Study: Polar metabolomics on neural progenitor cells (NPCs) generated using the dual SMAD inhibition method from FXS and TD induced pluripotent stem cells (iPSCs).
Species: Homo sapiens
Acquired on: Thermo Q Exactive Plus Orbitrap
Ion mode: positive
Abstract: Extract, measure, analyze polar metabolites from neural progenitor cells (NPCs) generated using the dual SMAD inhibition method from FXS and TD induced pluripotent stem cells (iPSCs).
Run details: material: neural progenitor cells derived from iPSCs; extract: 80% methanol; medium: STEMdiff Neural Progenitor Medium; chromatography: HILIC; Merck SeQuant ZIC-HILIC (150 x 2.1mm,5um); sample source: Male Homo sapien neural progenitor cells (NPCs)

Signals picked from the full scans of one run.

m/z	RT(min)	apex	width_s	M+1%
306.093	11.38	1.2e6	10	11
189.160	11.40	1.8e6	16	9
74.097	11.52	4.8e6	14	-
133.097	11.60	6.2e6	20	5
116.071	11.60	5.9e6	22	6
115.087	11.60	1.6e6	22	6
156.077	11.62	1.5e6	14	-
74.097	11.64	5.1e6	10	-
88.076	11.98	3.0e6	25	-
74.097	12.05	5.2e6	6	-
72.081	12.20	1.5e6	134	-
111.092	12.27	1.3e6	218	-
88.076	12.29	3.2e6	20	-
74.097	12.32	6.0e6	25	-
137.071	12.32	1.9e6	25	8
123.041	12.32	1.5e6	138	-
115.123	12.32	1.1e6	168	-
251.160	12.41	2.4e6	22	10
246.181	12.53	1.4e6	20	11
191.103	12.58	8.0e5	17	7
322.077	12.60	2.6e7	11	13
304.066	12.60	2.4e6	11	13
665.128	12.60	2.3e6	9	26
360.032	12.60	1.7e6	11	11
72.081	12.60	1.4e6	6	-
147.113	12.63	2.3e7	20	0
367.134	12.63	1.4e7	10	14
130.086	12.63	1.2e7	20	6
344.058	12.63	1.1e7	11	12
84.081	12.63	4.1e6	16	6
148.116	12.63	1.6e6	20	7
468.182	12.63	1.5e6	10	21
276.071	12.63	7.6e5	11	15
100.112	12.80	8.4e5	39	-
88.076	12.84	3.1e6	44	-
113.108	12.84	3.0e6	313	-
74.097	12.96	6.0e6	24	-
115.123	13.06	1.1e6	27	-
175.119	13.11	1.1e8	30	7
197.101	13.11	2.1e6	23	6
